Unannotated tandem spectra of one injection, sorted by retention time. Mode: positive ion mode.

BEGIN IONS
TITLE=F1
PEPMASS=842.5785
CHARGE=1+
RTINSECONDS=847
184.0916 50
378.4657 27
435.2143 15
461.2921 100
485.2383 40
486.2401 37
560.1747 16
624.7582 22
657.5817 31
661.4114 26
702.5986 28
718.3943 37
757.3430 35
761.4791 16
783.3685 43
784.3974 44
787.6262 34
799.4549 16
824.4963 10
END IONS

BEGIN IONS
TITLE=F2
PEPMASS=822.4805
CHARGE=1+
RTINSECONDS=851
300.2089 1
386.1043 4
518.4304 2
548.2831 8
560.0771 1
604.3204 56
639.4429 1
737.3334 2
760.3867 1
762.4822 3
763.5013 9
765.4561 2
766.4734 100
767.3504 2
804.6792 2
END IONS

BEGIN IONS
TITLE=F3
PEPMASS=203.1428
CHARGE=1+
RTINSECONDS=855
97.0357 3
101.1356 15
116.0291 9
121.1451 69
131.1673 7
143.0710 64
144.9523 27
161.9696 7
175.1780 100
185.1963 59
187.1715 21
188.1859 16
END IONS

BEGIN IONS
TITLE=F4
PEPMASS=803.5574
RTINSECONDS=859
163.1115 1
184.0721 1
219.1743 100
220.1776 75
221.1806 18
END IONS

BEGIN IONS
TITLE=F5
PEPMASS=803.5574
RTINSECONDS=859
203.1580 7
204.1216 6
205.1247 1
219.2047 100
220.1962 89
221.1897 23
504.3121 1
505.2952 2
506.2213 1
561.3353 2
562.3213 3
617.3521 1
618.3714 2
674.4592 1
716.5836 1
729.3290 4
730.4213 13
783.8170 1
784.9041 5
785.8879 18
786.5849 41
END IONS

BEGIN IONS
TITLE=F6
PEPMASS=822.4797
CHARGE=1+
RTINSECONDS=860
184.1224 1
386.2207 14
460.4076 2
483.3390 2
518.3346 4
519.4009 1
548.3121 8
560.2606 1
604.3201 100
623.6717 1
737.1406 3
759.9395 1
760.6348 1
762.6241 2
763.5189 9
766.4661 86
778.2212 2
804.5865 3
END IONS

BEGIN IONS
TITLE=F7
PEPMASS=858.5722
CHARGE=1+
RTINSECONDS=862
444.8881 5
479.3723 9
505.6540 5
506.5054 8
507.3488 5
580.2805 9
595.9097 7
596.6334 7
597.5498 6
598.7257 12
640.4050 11
672.1332 5
673.5705 100
755.7421 6
771.5460 12
773.2872 21
776.4328 9
777.2325 12
784.6630 11
798.6129 12
800.8702 10
812.1104 6
814.5878 5
815.8524 10
822.6856 5
836.6899 7
840.4559 16
841.3864 13
END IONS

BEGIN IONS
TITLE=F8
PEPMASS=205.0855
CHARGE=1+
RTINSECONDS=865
108.9026 22
164.9203 100
205.0885 66
END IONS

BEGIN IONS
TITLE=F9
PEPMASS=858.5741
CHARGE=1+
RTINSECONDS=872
183.9825 3
256.0723 3
282.8799 4
361.2685 5
365.8415 3
496.4256 3
498.2847 5
505.2283 6
506.1919 5
507.2186 6
598.4450 11
602.3154 3
604.2810 5
620.7005 4
673.6049 100
717.6056 3
771.5502 13
773.3137 12
776.2159 8
784.5299 3
798.4048 9
799.4848 10
800.6171 4
802.5541 3
822.4582 3
826.1411 4
840.5803 16
841.3260 3
END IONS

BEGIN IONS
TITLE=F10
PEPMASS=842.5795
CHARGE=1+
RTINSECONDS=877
437.1385 21
438.2681 52
461.1902 18
463.3310 18
464.3774 18
486.0678 21
511.2841 57
512.1449 100
517.2112 13
600.6707 15
680.7128 31
698.4913 19
722.8513 14
724.5089 14
755.4949 34
757.2360 21
758.3810 19
760.1991 17
761.3282 41
762.3463 14
774.1705 14
781.2356 18
782.4355 62
783.4670 43
784.4040 40
812.7341 18
824.6025 45
825.7410 28
END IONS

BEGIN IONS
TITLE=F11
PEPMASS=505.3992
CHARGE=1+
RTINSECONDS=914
163.0975 33
197.0774 9
310.2833 26
317.2483 13
319.2592 10
321.2177 17
338.6501 44
363.1277 18
365.1112 13
371.3648 18
379.2576 27
385.3902 22
423.9439 40
438.0119 12
445.5364 27
446.2087 17
447.1446 26
460.3509 23
469.2690 8
471.3989 16
487.4908 76
488.3337 100
489.4677 45
END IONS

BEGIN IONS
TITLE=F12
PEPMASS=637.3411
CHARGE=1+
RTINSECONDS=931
225.0305 1
255.1153 1
281.0966 3
297.1082 2
311.1124 4
315.0773 2
319.0211 2
337.1851 4
353.1430 5
355.2357 1
367.1949 12
371.1727 1
375.0804 43
385.1969 4
417.1308 4
431.1416 100
581.2656 4
605.3209 1
END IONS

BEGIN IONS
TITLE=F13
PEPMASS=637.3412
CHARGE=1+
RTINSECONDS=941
225.0861 1
229.1436 1
255.1424 1
281.1984 3
285.2365 1
297.1336 5
311.2397 5
315.2294 1
319.0550 3
337.1988 3
353.2842 10
355.2889 1
367.3025 13
371.3562 1
375.1311 44
385.2362 4
417.1981 4
431.1745 100
432.1749 2
581.3033 4
605.4438 1
END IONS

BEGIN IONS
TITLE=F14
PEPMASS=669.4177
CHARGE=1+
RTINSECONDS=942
204.1577 1
308.2323 100
309.2052 68
311.3706 2
361.4203 26
362.2903 46
365.3926 2
371.0571 1
433.0969 1
439.3683 2
455.4788 1
527.4784 2
528.7213 8
549.6451 3
551.4798 1
571.4911 12
587.3833 2
593.9695 1
599.5148 3
611.5084 37
613.4592 8
617.5817 2
650.5046 1
651.5087 38
660.9785 1
END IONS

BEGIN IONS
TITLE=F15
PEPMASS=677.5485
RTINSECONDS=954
124.9999 1
184.0734 100
185.0771 28
186.0778 13
END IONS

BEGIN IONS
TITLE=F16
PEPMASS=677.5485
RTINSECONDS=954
184.0238 100
185.0355 29
186.0137 15
659.5137 11
END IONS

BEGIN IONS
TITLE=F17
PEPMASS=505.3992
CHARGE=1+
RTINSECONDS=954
232.2471 29
239.9135 21
244.1581 18
249.1691 14
283.0660 93
320.2724 38
329.1901 45
341.2449 33
345.3853 18
353.2783 30
407.2673 13
411.4756 11
415.3388 18
417.1190 29
429.2537 22
432.4221 23
435.3841 28
442.3826 13
444.4503 15
445.1785 25
447.1880 20
449.4350 12
450.2707 20
455.4086 31
487.4588 97
488.3655 100
490.1190 15
496.8840 66
END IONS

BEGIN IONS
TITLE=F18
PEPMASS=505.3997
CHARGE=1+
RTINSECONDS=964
193.1680 14
197.1399 9
253.1237 7
282.2326 8
283.2119 24
288.3555 14
329.2491 7
347.4122 11
393.4093 8
395.3546 9
406.7943 11
417.3466 13
423.3317 8
431.1986 29
433.6733 13
437.0517 23
443.4072 14
447.3134 46
451.5475 9
458.7201 37
460.8391 6
462.3836 9
471.0540 14
487.4301 99
488.4032 100
489.5240 18
496.2373 11
496.9599 11
END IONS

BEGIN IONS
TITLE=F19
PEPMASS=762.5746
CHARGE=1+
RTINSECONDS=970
177.9329 5
184.0733 100
337.2694 8
349.7598 6
468.7095 6
494.5042 7
519.2145 8
543.4139 6
571.3444 6
577.5126 16
621.4884 23
641.3129 5
689.7197 6
END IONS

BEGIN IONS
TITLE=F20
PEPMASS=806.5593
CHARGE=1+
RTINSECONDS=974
184.0131 100
185.0090 25
186.0187 6
551.2651 1
621.5266 4
719.5624 2
723.7922 3
724.5834 19
746.4976 1
747.5741 1
END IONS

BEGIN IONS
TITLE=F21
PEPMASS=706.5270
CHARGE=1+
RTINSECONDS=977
125.0000 2
184.0734 100
185.0770 25
186.0778 11
END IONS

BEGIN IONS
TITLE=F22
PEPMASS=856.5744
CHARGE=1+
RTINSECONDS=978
184.0380 100
185.0252 26
186.0250 7
527.4048 2
528.3878 1
569.3431 2
570.4849 3
671.5664 2
769.4893 15
798.6253 1
END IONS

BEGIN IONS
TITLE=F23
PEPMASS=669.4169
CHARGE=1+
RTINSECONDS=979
145.0483 1
284.2283 2
309.1254 2
311.2696 1
330.4004 1
431.7577 1
513.4569 2
523.8507 1
543.5574 1
544.4677 4
545.5243 10
549.5829 21
552.5737 1
571.6037 100
611.4437 63
647.4799 2
651.5477 4
660.6872 5
END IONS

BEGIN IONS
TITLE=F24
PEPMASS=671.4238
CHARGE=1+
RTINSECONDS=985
161.0697 4
241.0557 3
309.2791 7
370.2789 2
385.1908 4
388.8200 3
399.1297 2
417.3330 2
432.3922 4
454.2140 6
461.1320 2
484.3539 2
490.4211 7
509.3499 3
530.5303 9
549.4099 5
551.5349 10
571.5654 2
572.4377 46
573.4921 54
586.2085 4
611.7089 22
612.4396 100
613.4932 61
635.4225 3
652.5668 2
653.7121 2
662.4917 2
END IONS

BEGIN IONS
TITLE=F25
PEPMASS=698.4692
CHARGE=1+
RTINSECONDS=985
108.1174 5
117.1455 4
146.9817 16
197.1600 5
261.0022 6
262.2530 16
263.2562 12
271.9475 5
370.4377 5
480.8733 6
486.0737 4
493.4601 15
499.2390 100
555.3019 85
563.9565 5
611.3635 23
632.2322 4
639.4346 25
677.7820 5
END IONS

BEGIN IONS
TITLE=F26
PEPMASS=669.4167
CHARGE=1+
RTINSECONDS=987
312.2372 4
387.2179 6
461.2451 3
549.6087 8
571.5321 79
609.1992 6
611.2928 100
612.5700 5
625.4652 1
633.5009 2
END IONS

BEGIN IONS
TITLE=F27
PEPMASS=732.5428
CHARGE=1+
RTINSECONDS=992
183.9953 100
184.9934 28
185.9760 12
495.3660 1
496.3379 1
END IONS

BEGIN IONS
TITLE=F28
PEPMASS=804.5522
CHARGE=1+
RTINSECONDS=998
184.0339 100
184.8741 2
476.4327 2
494.5168 2
550.3922 1
619.6307 2
620.5831 6
621.5051 4
717.4910 2
743.6201 4
744.5204 39
745.4786 26
END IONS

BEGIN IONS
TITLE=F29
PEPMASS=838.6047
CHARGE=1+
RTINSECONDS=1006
514.5301 2
651.5497 9
652.5267 13
653.4957 100
697.7172 3
740.5934 1
753.4873 13
779.6227 2
780.6177 7
END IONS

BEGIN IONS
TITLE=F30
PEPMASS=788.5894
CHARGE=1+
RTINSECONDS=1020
601.6445 2
602.7010 2
603.5516 57
647.5250 23
730.5309 100
END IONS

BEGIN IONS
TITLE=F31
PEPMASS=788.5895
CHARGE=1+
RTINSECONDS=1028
183.9565 1
603.5542 57
647.5180 44
730.5414 100
END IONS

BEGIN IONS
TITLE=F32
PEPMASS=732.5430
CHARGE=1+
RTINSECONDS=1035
184.0540 100
185.0649 29
186.0687 11
732.5450 1
END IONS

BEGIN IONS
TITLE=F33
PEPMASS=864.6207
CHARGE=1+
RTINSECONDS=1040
342.2959 1
540.6150 3
561.3665 1
588.3140 1
603.7348 4
604.6049 2
608.4103 2
610.3323 1
664.7025 1
665.8467 1
679.6576 48
686.6014 2
712.1329 2
763.5311 2
777.6486 3
778.4628 1
779.5995 14
782.6036 2
804.5384 3
806.6397 100
808.4423 3
846.5024 3
856.5562 1
END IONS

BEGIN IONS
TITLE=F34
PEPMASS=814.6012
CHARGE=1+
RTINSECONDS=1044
342.3453 1
627.5894 13
628.6107 19
629.5410 100
673.6164 3
756.5329 24
END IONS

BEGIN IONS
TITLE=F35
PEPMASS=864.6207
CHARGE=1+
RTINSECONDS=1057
476.3647 2
502.3651 4
518.4545 2
520.5633 2
521.6461 2
522.5231 2
536.3674 3
541.0833 2
560.2929 4
580.2673 4
584.3618 2
627.5504 3
628.6574 2
662.6735 2
679.5600 100
723.5404 75
740.7043 2
763.4172 5
766.5972 4
777.6299 3
779.6022 13
804.5693 14
805.6991 5
806.6392 53
808.5001 2
820.8704 3
821.7106 4
846.7925 2
END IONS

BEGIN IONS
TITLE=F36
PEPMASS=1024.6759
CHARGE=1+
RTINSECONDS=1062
264.3026 8
382.2712 1
502.4282 1
520.4623 69
538.5515 7
539.3663 2
541.5818 1
682.4033 7
700.2411 3
756.9379 1
760.4019 3
770.5361 2
819.4893 1
844.5099 15
845.3966 1
862.0026 5
862.6721 15
937.3654 2
948.8033 1
964.4883 3
967.4824 2
980.9881 2
988.4924 1
1006.6526 100
1007.2658 2
1016.0726 1
END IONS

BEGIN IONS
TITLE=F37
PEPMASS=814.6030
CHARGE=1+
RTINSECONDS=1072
627.5679 9
628.5731 14
629.5378 100
673.5083 26
756.5087 44
771.3152 1
END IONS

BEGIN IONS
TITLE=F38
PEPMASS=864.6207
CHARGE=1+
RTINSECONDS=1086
341.3163 1
520.5542 3
521.5671 5
522.5568 6
538.6469 2
539.7399 2
540.6801 2
679.5524 47
680.3849 1
702.5844 1
805.6318 2
806.5659 100
844.6237 1
846.5778 35
END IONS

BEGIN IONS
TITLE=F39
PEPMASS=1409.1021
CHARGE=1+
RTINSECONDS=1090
685.6472 3
703.5978 77
704.6033 25
705.6674 20
706.5453 79
717.6539 4
719.6799 1
720.5597 9
809.6375 2
830.5710 2
886.6547 10
887.6992 18
888.7758 24
889.6320 100
1350.0865 2
END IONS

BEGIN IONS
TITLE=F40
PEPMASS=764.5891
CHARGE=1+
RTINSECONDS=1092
91.0537 3
93.0690 3
95.0853 6
105.0702 3
107.0854 3
109.1012 4
117.0695 2
119.0853 4
121.1011 5
123.1170 3
125.0000 3
131.0857 2
133.1006 5
135.1166 3
143.0847 2
147.1161 3
161.1331 2
163.1473 2
184.0732 100
203.1795 5
237.2221 2
263.2352 2
330.2810 2
337.2741 13
339.2890 5
361.2727 3
579.5312 2
623.5029 58
END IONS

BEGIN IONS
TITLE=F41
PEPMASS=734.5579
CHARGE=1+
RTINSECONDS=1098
184.0548 100
185.0500 25
186.0458 10
END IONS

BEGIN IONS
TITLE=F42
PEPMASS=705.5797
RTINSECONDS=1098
124.9995 1
184.0733 100
185.0768 28
186.0776 11
END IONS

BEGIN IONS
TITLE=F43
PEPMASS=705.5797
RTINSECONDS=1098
184.0538 100
185.0519 29
186.0379 13
687.5837 15
END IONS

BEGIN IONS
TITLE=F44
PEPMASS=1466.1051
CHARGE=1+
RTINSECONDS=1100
732.6574 67
733.6190 100
734.5667 54
746.6218 10
747.6168 17
748.5847 8
915.6841 3
916.6910 6
917.6234 5
1406.1860 1
1407.1107 5
END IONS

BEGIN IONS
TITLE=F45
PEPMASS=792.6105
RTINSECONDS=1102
135.0928 3
146.9820 20
184.0733 100
184.1173 3
185.0765 7
348.8035 3
348.8301 2
365.1411 3
376.0726 2
476.3177 5
478.3211 4
492.1217 3
511.9759 3
524.7449 3
549.4855 4
571.4660 10
572.4841 3
574.2847 4
587.5076 5
589.9863 3
609.4858 25
651.5277 17
677.5175 4
695.4726 7
733.4777 12
754.5364 6
770.5045 8
END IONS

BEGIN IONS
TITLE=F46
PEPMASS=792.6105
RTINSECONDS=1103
184.0753 3
609.4786 3
623.5992 3
649.5812 1
650.4722 2
651.5327 15
732.6870 2
733.5275 29
734.5452 100
754.5948 8
755.5671 4
END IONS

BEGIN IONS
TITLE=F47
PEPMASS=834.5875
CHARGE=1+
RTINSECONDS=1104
184.0541 100
185.0855 28
186.1762 11
208.1024 2
478.4326 1
505.3630 1
523.4946 1
551.4099 1
552.4594 2
649.6013 7
747.5617 1
774.6910 1
END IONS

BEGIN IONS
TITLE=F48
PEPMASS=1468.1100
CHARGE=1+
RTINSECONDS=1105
98.9838 1
124.9997 4
184.0733 100
185.0770 22
186.0777 11
187.0817 1
198.0891 1
733.5546 1
734.5593 2
735.5651 2
END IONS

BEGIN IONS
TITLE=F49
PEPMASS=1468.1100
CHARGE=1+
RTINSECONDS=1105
732.6624 26
733.6504 74
734.6454 100
735.6301 68
736.6408 23
746.7242 3
747.7064 11
748.6561 14
749.6759 13
750.6158 3
819.9064 1
820.7318 1
916.1722 1
916.9082 2
917.7330 5
918.7826 5
919.6254 2
1409.2535 9
END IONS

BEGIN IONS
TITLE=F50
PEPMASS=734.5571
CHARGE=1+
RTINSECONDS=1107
184.0603 100
185.0675 32
186.0693 12
END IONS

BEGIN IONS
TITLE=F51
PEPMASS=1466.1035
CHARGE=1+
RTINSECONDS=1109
732.5583 59
733.5554 100
734.5449 56
746.5497 9
747.5724 15
748.5804 9
817.6050 2
819.7859 1
857.5715 1
915.5092 2
916.6427 5
917.6721 3
1406.8785 5
END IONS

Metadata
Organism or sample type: Homo sapiens
MS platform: LTQ Orbitrap Velos
Study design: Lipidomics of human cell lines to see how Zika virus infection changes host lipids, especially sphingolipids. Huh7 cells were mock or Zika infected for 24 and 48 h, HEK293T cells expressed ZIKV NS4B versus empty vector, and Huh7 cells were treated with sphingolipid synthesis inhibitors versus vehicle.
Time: 48 h post infection
Method: positive ion mode lipidomics, LC-MS/MS
Strain: Huh7 cell line
Material: cultured cells (lipid extract)
Treatment: Zika virus infection
Title: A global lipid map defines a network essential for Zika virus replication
